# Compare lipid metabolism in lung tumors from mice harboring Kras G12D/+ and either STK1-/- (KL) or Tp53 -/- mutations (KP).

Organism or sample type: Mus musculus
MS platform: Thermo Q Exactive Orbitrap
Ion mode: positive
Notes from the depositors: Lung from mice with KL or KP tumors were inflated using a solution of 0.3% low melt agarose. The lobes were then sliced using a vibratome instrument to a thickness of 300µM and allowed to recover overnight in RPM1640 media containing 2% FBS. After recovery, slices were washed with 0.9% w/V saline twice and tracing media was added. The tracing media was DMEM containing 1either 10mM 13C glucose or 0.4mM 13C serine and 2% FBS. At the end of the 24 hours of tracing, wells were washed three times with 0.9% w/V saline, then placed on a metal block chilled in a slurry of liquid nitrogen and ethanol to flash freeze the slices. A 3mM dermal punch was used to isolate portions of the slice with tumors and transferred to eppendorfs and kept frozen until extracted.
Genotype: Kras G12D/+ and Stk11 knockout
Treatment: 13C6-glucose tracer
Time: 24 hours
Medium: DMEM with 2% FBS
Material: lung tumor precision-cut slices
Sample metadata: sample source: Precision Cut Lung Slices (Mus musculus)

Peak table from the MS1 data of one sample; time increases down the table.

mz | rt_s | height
360.871 | 100 | 1.4e6
422.824 | 100 | 1.3e6
642.791 | 100 | 1.3e6
724.794 | 100 | 1.2e6
278.868 | 100 | 1.8e6
560.788 | 100 | 1.5e6
582.836 | 100 | 1.4e6
304.909 | 100 | 1.1e6
502.830 | 101 | 1.9e6
280.865 | 101 | 1.7e6
277.975 | 101 | 1.4e6
338.824 | 101 | 1.0e6
442.874 | 101 | 4.0e6
524.877 | 101 | 2.5e6
326.957 | 101 | 2.4e6
550.919 | 101 | 2.1e6
655.351 | 101 | 1.2e6
302.019 | 102 | 4.3e6
384.915 | 102 | 4.3e6
526.874 | 102 | 2.4e6
688.883 | 102 | 1.7e6
666.836 | 102 | 1.6e6
362.868 | 102 | 1.4e6
299.009 | 102 | 1.2e6
586.830 | 102 | 1.0e6
492.960 | 102 | 2.4e6
302.912 | 102 | 1.8e6
500.833 | 102 | 1.4e6
466.919 | 103 | 6.2e6
548.922 | 103 | 3.5e6
608.877 | 103 | 1.8e6
254.983 | 103 | 1.8e6
632.922 | 103 | 1.7e6
446.868 | 103 | 1.2e6
584.833 | 103 | 1.7e6
690.880 | 103 | 1.4e6
460.845 | 103 | 1.2e6
707.364 | 103 | 1.1e6
490.963 | 104 | 8.6e6
630.925 | 104 | 2.5e6
606.880 | 104 | 1.9e6
712.928 | 104 | 1.8e6
664.839 | 104 | 1.3e6
458.848 | 104 | 1.1e6
287.121 | 105 | 6.5e6
262.925 | 105 | 2.8e6
484.890 | 105 | 1.1e6
400.889 | 105 | 1.1e6
316.027 | 105 | 1.1e6
408.960 | 105 | 9.3e6
410.957 | 105 | 3.1e6
306.116 | 105 | 1.2e6
564.896 | 105 | 1.1e6
654.969 | 106 | 2.4e6
260.928 | 106 | 7.9e6
284.105 | 106 | 2.7e6
301.074 | 106 | 1.7e6
574.963 | 107 | 1.5e6
276.902 | 107 | 1.3e6
714.924 | 107 | 1.1e6
365.105 | 108 | 4.9e6
572.966 | 108 | 4.6e6
285.106 | 108 | 1.4e6
482.893 | 109 | 1.6e6
395.116 | 109 | 1.6e6
390.191 | 109 | 1.2e6
500.992 | 109 | 1.1e6
374.217 | 109 | 3.2e6
303.095 | 109 | 1.7e6
736.972 | 109 | 1.7e6
326.056 | 109 | 1.6e6
444.098 | 109 | 1.1e6
424.934 | 110 | 2.1e6
338.118 | 110 | 2.0e6
362.095 | 110 | 7.6e6
340.072 | 110 | 2.6e6
372.210 | 110 | 2.6e6
506.937 | 110 | 2.1e6
448.143 | 110 | 1.2e6
537.195 | 111 | 2.0e6
433.168 | 111 | 1.1e6
419.153 | 111 | 1.0e6
540.205 | 113 | 2.1e6
378.069 | 114 | 1.4e6
729.377 | 114 | 1.1e6
305.084 | 114 | 1.5e6
302.074 | 115 | 2.6e6
284.993 | 115 | 2.1e6
434.008 | 115 | 1.8e6
679.014 | 117 | 2.2e6
516.011 | 118 | 1.6e6
588.940 | 118 | 1.1e6
597.011 | 119 | 6.0e6
448.999 | 119 | 1.4e6
531.002 | 120 | 2.1e6
612.985 | 120 | 1.1e6
351.001 | 120 | 9.0e6
270.002 | 120 | 3.8e6
292.960 | 120 | 3.4e6
613.005 | 120 | 1.4e6
448.978 | 121 | 3.9e6
284.972 | 123 | 1.1e7
390.994 | 123 | 1.7e6
456.966 | 124 | 1.5e6
530.982 | 124 | 2.4e6
538.969 | 124 | 1.3e6
366.975 | 125 | 3.0e6
374.963 | 125 | 1.1e6
308.991 | 128 | 1.2e6
289.251 | 196 | 3.6e6
287.244 | 196 | 1.9e6
291.258 | 203 | 2.5e6
266.173 | 239 | 1.2e6
353.232 | 261 | 2.9e6
375.214 | 261 | 5.9e6
317.211 | 261 | 4.0e6
335.222 | 261 | 3.6e6
299.201 | 261 | 1.7e6
370.259 | 261 | 1.4e6
391.188 | 261 | 1.2e6
331.259 | 267 | 8.2e6
353.241 | 267 | 1.4e6
268.188 | 273 | 1.9e6
317.211 | 279 | 1.1e6
378.212 | 284 | 2.3e6
615.404 | 286 | 2.4e6
298.178 | 288 | 1.3e6
362.217 | 289 | 1.8e6
418.244 | 292 | 2.5e6
426.321 | 294 | 1.0e6
279.093 | 295 | 1.2e6
250.178 | 296 | 1.6e6
516.209 | 298 | 2.1e6
449.149 | 300 | 3.5e6
466.175 | 300 | 2.7e6
409.162 | 303 | 2.9e6
446.228 | 303 | 1.7e6
425.136 | 303 | 1.6e6
404.207 | 303 | 3.5e6
378.212 | 304 | 7.9e6
383.168 | 304 | 1.1e6
300.290 | 307 | 2.2e6
310.235 | 308 | 1.1e6
263.201 | 312 | 5.9e6
303.193 | 312 | 3.0e6
327.008 | 312 | 1.8e6
313.237 | 313 | 1.8e6
302.305 | 318 | 2.4e6
433.331 | 327 | 2.6e6
431.315 | 332 | 1.2e6
344.280 | 335 | 3.0e6
319.224 | 336 | 8.6e6
409.174 | 336 | 1.6e6
446.241 | 336 | 1.5e6
387.192 | 337 | 1.1e7
381.251 | 337 | 2.1e6
690.499 | 337 | 1.2e6
402.343 | 337 | 1.5e6
646.473 | 338 | 1.5e6
376.305 | 339 | 1.1e6
311.126 | 339 | 1.9e6
685.583 | 339 | 1.5e6
332.279 | 340 | 3.7e6
297.242 | 340 | 2.4e6
337.235 | 340 | 1.8e6
602.447 | 340 | 1.7e6
536.321 | 342 | 2.5e6
270.315 | 342 | 2.3e6
558.421 | 343 | 2.0e6
271.274 | 343 | 2.2e6
293.208 | 344 | 7.7e6
253.216 | 344 | 5.0e6
327.232 | 344 | 2.7e6
288.253 | 344 | 3.5e6
294.206 | 344 | 2.9e6
309.182 | 344 | 1.0e6
388.305 | 345 | 1.2e6
514.395 | 345 | 2.0e6
418.222 | 345 | 1.2e6
443.287 | 345 | 1.1e6
440.277 | 346 | 1.3e6
303.231 | 347 | 9.4e6
343.225 | 347 | 4.2e6
470.368 | 348 | 2.0e6
327.078 | 348 | 1.3e6
426.342 | 350 | 1.7e6
355.152 | 351 | 2.0e6
323.266 | 351 | 1.9e6
328.215 | 351 | 1.7e6
748.541 | 353 | 1.1e6
291.195 | 354 | 8.0e6
331.188 | 354 | 2.3e6
370.295 | 354 | 1.3e6
382.316 | 354 | 1.2e6
644.494 | 354 | 1.0e6
430.888 | 354 | 2.1e6
428.891 | 354 | 1.0e6
600.468 | 355 | 2.0e6
704.515 | 355 | 2.4e6
355.284 | 355 | 1.6e6
305.247 | 355 | 1.6e6
275.258 | 356 | 9.2e6
285.290 | 356 | 7.8e6
355.214 | 356 | 6.9e6
304.299 | 356 | 5.2e6
292.284 | 356 | 4.5e6
556.441 | 356 | 3.8e6
377.196 | 356 | 3.6e6
372.241 | 356 | 1.9e6
399.178 | 356 | 1.4e6
512.415 | 356 | 6.0e6
592.372 | 356 | 1.8e6
636.398 | 356 | 1.3e6
468.389 | 357 | 9.2e6
548.346 | 357 | 3.1e6
473.344 | 357 | 1.5e6
321.263 | 357 | 1.1e6
336.310 | 357 | 1.3e7
380.337 | 357 | 1.1e7
424.363 | 357 | 1.0e7
504.320 | 357 | 8.5e6
416.267 | 357 | 8.3e6
363.310 | 357 | 6.2e6
421.223 | 357 | 5.8e6
429.318 | 357 | 2.8e6
399.241 | 357 | 1.5e6
385.292 | 357 | 1.3e6
407.336 | 357 | 1.3e6
660.489 | 358 | 3.6e6
465.249 | 358 | 3.5e6
443.205 | 358 | 1.6e6
341.266 | 358 | 1.2e6
311.258 | 359 | 3.1e6
616.463 | 360 | 3.9e6
437.373 | 360 | 1.3e6
277.237 | 361 | 1.6e6
269.247 | 362 | 1.7e6
496.267 | 362 | 1.5e6
288.253 | 362 | 1.8e6
490.293 | 363 | 1.1e7
572.437 | 363 | 4.2e6
466.293 | 363 | 3.3e6
274.274 | 363 | 2.5e6
469.303 | 363 | 1.2e6
512.275 | 363 | 1.3e6
528.411 | 366 | 4.1e6
299.258 | 366 | 1.1e6
483.272 | 367 | 3.4e6
465.261 | 367 | 3.3e6
307.263 | 367 | 2.5e6
505.254 | 367 | 1.9e6
447.250 | 367 | 1.5e6
304.289 | 368 | 1.1e6
546.308 | 369 | 2.3e6
484.384 | 369 | 4.0e6
489.298 | 370 | 3.2e6
506.311 | 371 | 3.3e6
355.224 | 371 | 1.5e6
511.266 | 371 | 1.1e6
664.345 | 371 | 1.8e6
417.336 | 372 | 5.7e6
440.358 | 372 | 3.9e6
289.154 | 372 | 2.4e6
331.263 | 372 | 1.7e6
421.232 | 372 | 1.4e6
509.287 | 373 | 2.8e6
531.269 | 373 | 2.0e6
340.283 | 373 | 1.0e6
533.336 | 373 | 1.0e6
337.273 | 374 | 8.0e6
383.204 | 374 | 1.2e6
361.222 | 374 | 5.3e6
361.273 | 374 | 3.2e6
313.143 | 374 | 2.3e6
643.285 | 374 | 1.9e6
259.154 | 374 | 1.2e6
579.269 | 374 | 1.1e6
603.292 | 375 | 8.3e6
627.292 | 375 | 6.9e6
621.303 | 375 | 4.7e6
579.292 | 375 | 3.7e6
385.273 | 375 | 3.6e6
606.302 | 375 | 2.5e6
458.292 | 375 | 2.2e6
597.303 | 375 | 2.2e6
476.302 | 375 | 2.0e6
667.285 | 375 | 1.8e6
630.302 | 375 | 1.2e6
380.337 | 375 | 1.2e6
304.289 | 375 | 1.1e6
440.281 | 375 | 1.0e6
645.303 | 376 | 3.5e6
624.313 | 376 | 1.4e6
382.344 | 376 | 1.2e6
492.308 | 377 | 1.2e7
546.282 | 377 | 6.4e6
396.331 | 377 | 2.8e6
522.282 | 377 | 2.2e6
718.530 | 377 | 1.1e6
570.282 | 377 | 5.2e6
490.290 | 378 | 1.1e7
481.351 | 378 | 7.2e6
279.159 | 378 | 6.9e6
479.345 | 378 | 6.2e6
483.358 | 378 | 4.8e6
480.348 | 378 | 4.8e6
478.341 | 378 | 4.7e6
477.338 | 378 | 4.6e6
476.334 | 378 | 3.6e6
475.331 | 378 | 2.7e6
474.328 | 378 | 2.4e6
485.365 | 378 | 1.8e6
493.300 | 378 | 1.6e6
298.347 | 379 | 6.3e6
273.185 | 379 | 3.8e6
301.141 | 379 | 3.4e6
339.289 | 379 | 1.6e6
674.504 | 379 | 1.7e6
596.355 | 380 | 1.9e6
352.305 | 381 | 1.3e6
480.308 | 381 | 1.3e6
555.269 | 381 | 1.1e6
509.287 | 382 | 1.1e7
491.276 | 382 | 9.3e6
539.276 | 382 | 6.7e6
557.287 | 382 | 5.9e6
515.276 | 382 | 3.8e6
473.266 | 382 | 3.5e6
533.287 | 382 | 3.3e6
335.279 | 382 | 1.6e6
515.307 | 382 | 1.4e6
545.296 | 382 | 1.2e6
563.307 | 382 | 1.1e6
268.263 | 382 | 1.2e7
531.269 | 382 | 3.2e6
630.478 | 382 | 3.0e6
610.371 | 382 | 2.9e6
579.269 | 382 | 2.5e6
741.646 | 382 | 1.5e6
497.296 | 382 | 1.2e6
652.418 | 383 | 1.4e6
393.308 | 384 | 6.7e6
430.375 | 384 | 1.4e6
616.345 | 385 | 2.5e6
586.452 | 385 | 3.7e6
420.310 | 385 | 1.8e6
542.323 | 386 | 3.2e6
291.253 | 386 | 2.4e6
507.268 | 386 | 1.2e6
313.273 | 387 | 9.1e6
416.336 | 387 | 3.2e6
316.283 | 387 | 2.1e6
485.287 | 387 | 1.5e6
527.356 | 387 | 1.5e6
501.327 | 387 | 1.1e6
467.278 | 387 | 1.1e6
480.348 | 388 | 1.2e7
493.300 | 388 | 4.8e6
506.264 | 388 | 2.8e6
477.338 | 388 | 1.2e7
476.334 | 388 | 9.6e6
475.331 | 388 | 7.3e6
474.327 | 388 | 6.2e6
485.365 | 388 | 4.9e6
503.333 | 388 | 1.1e6
558.302 | 389 | 3.0e6
573.303 | 389 | 7.1e6
542.426 | 389 | 4.0e6
655.315 | 389 | 3.3e6
576.313 | 389 | 1.5e6
595.285 | 390 | 1.4e6
356.246 | 391 | 1.2e6
498.282 | 391 | 5.2e6
276.289 | 391 | 2.0e6
398.326 | 392 | 1.0e7
638.402 | 392 | 1.1e6
524.298 | 392 | 2.0e6
426.261 | 393 | 3.5e6
594.399 | 393 | 1.3e6
498.399 | 393 | 3.4e6
553.372 | 393 | 1.3e6
532.279 | 394 | 1.6e6
519.315 | 394 | 1.6e6
545.333 | 395 | 2.9e6
564.305 | 395 | 1.1e6
277.216 | 395 | 1.1e6
313.273 | 396 | 1.2e7
449.266 | 396 | 8.3e6
507.269 | 396 | 4.7e6
473.296 | 396 | 4.6e6
491.308 | 396 | 4.5e6
452.277 | 396 | 3.8e6
303.289 | 396 | 3.5e6
316.283 | 396 | 2.7e6
455.286 | 396 | 2.6e6
320.316 | 396 | 2.1e6
540.446 | 397 | 2.1e6
383.246 | 397 | 2.1e6
521.334 | 397 | 1.6e6
513.289 | 397 | 1.1e6
